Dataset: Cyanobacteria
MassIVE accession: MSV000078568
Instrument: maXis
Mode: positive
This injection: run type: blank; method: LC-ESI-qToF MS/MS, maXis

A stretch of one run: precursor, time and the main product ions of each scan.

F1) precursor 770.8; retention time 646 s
(156.9, 1035)
(159.0, 2474)
(160.0, 912)
(214.1, 1116)
(217.9, 852)
(227.0, 10000)
(235.1, 1055)
(362.9, 1683)
(413.3, 872)
(430.3, 994)
(430.9, 3997)
(447.9, 974)
(498.9, 4158)
(499.9, 1683)
(548.8, 1014)
(566.9, 2312)
(567.9, 852)
(634.9, 3955)
(658.8, 872)
(702.9, 1237)
(770.9, 872)
(771.0, 953)

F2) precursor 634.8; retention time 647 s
(159.0, 5596)
(227.0, 6787)
(243.7, 1091)
(272.3, 869)
(294.9, 869)
(354.9, 1152)
(362.9, 10000)
(363.9, 1132)
(430.8, 1838)
(430.9, 5396)
(431.9, 1515)
(453.9, 970)
(483.5, 970)
(490.4, 1050)
(498.9, 3657)
(499.9, 1718)
(524.6, 909)
(534.3, 1192)
(534.6, 1111)
(572.9, 990)
(590.4, 889)
(631.4, 1091)

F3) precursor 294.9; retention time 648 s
(91.0, 897)
(147.0, 626)
(150.0, 643)
(158.0, 914)
(159.0, 10000)
(160.0, 626)
(160.1, 1032)
(160.7, 508)
(184.9, 846)
(209.2, 694)
(227.0, 6260)
(247.4, 829)
(279.2, 592)
(293.2, 1302)
(293.2, 1963)

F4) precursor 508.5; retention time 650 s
(113.7, 636)
(226.9, 1214)
(256.3, 621)
(282.3, 708)
(286.4, 607)
(288.1, 636)
(328.6, 751)
(362.9, 766)
(371.2, 781)
(374.9, 693)
(437.2, 708)
(438.3, 636)
(439.2, 925)
(443.9, 592)
(447.9, 723)
(465.4, 751)
(469.0, 607)
(503.2, 708)
(506.6, 766)
(508.3, 693)
(508.6, 10000)
(508.7, 1026)

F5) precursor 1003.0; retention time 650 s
(106.9, 708)
(159.0, 813)
(227.0, 2742)
(244.9, 753)
(346.2, 738)
(362.9, 1281)
(392.2, 813)
(430.9, 1085)
(456.8, 919)
(480.5, 873)
(522.6, 10000)
(523.6, 4939)
(524.6, 1009)
(550.8, 768)
(634.9, 1235)
(660.8, 723)
(667.3, 708)
(688.8, 798)
(702.9, 1144)
(838.7, 738)
(932.8, 693)
(998.9, 738)

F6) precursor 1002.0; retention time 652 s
(56.0, 925)
(116.1, 827)
(159.0, 1614)
(200.9, 827)
(227.0, 4822)
(278.2, 807)
(294.9, 866)
(362.9, 1339)
(425.2, 964)
(456.8, 1122)
(488.1, 1043)
(519.6, 866)
(522.6, 10000)
(523.6, 6396)
(524.6, 1161)
(524.8, 964)
(552.8, 886)
(566.9, 1201)
(592.8, 1555)
(702.9, 1359)
(771.0, 945)
(865.5, 945)

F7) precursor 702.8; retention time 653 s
(138.3, 589)
(157.0, 704)
(159.0, 4045)
(227.0, 6890)
(245.0, 602)
(294.9, 1050)
(307.0, 627)
(322.9, 589)
(335.8, 768)
(343.4, 615)
(345.2, 589)
(362.9, 692)
(362.9, 3508)
(391.3, 615)
(430.9, 10000)
(431.9, 602)
(432.9, 909)
(498.9, 1344)
(499.0, 794)
(566.9, 1626)
(699.0, 845)
(699.5, 1011)

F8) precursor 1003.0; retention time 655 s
(192.2, 911)
(227.0, 1792)
(316.4, 676)
(323.2, 632)
(332.8, 617)
(362.9, 969)
(384.5, 661)
(388.9, 896)
(434.2, 661)
(466.5, 778)
(482.5, 646)
(522.6, 10000)
(523.6, 6548)
(524.6, 1263)
(604.9, 690)
(702.9, 1013)
(767.8, 676)
(770.8, 690)
(799.4, 734)
(838.8, 1175)
(932.8, 661)
(998.8, 646)

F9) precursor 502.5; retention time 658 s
(101.8, 204)
(159.0, 204)
(182.9, 170)
(227.0, 1277)
(228.0, 303)
(230.1, 178)
(252.9, 259)
(256.3, 181)
(266.0, 181)
(288.0, 207)
(320.9, 629)
(321.9, 192)
(322.7, 240)
(388.9, 311)
(466.3, 200)
(477.2, 174)
(499.3, 200)
(499.3, 215)
(500.5, 204)
(500.5, 237)
(502.1, 174)
(502.5, 10000)

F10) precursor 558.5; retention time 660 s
(133.0, 908)
(159.0, 786)
(226.9, 2844)
(230.9, 768)
(253.9, 837)
(284.9, 873)
(337.9, 768)
(352.9, 1780)
(378.8, 768)
(420.9, 1274)
(430.9, 803)
(488.8, 908)
(489.8, 890)
(516.5, 1256)
(524.3, 820)
(554.9, 890)
(555.4, 768)
(555.6, 837)
(555.9, 1885)
(556.2, 960)
(556.5, 890)
(558.6, 10000)

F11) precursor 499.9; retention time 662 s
(76.3, 531)
(145.9, 604)
(159.0, 1932)
(182.9, 616)
(227.0, 10000)
(292.2, 676)
(294.9, 966)
(320.9, 724)
(362.9, 1268)
(388.8, 592)
(404.4, 568)
(430.9, 519)
(440.3, 507)
(442.6, 495)
(460.5, 531)
(466.3, 640)
(492.4, 604)
(495.6, 483)
(496.6, 797)
(496.6, 822)
(496.8, 991)
(497.3, 894)

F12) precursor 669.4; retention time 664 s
(115.1, 318)
(136.5, 266)
(137.1, 283)
(159.0, 1394)
(160.0, 278)
(168.3, 307)
(227.0, 1897)
(244.0, 312)
(257.7, 330)
(276.9, 266)
(294.9, 278)
(302.2, 295)
(311.9, 295)
(362.9, 1400)
(430.9, 1157)
(525.3, 272)
(634.9, 330)
(638.5, 312)
(667.0, 688)
(669.4, 335)
(669.5, 10000)
(669.6, 457)
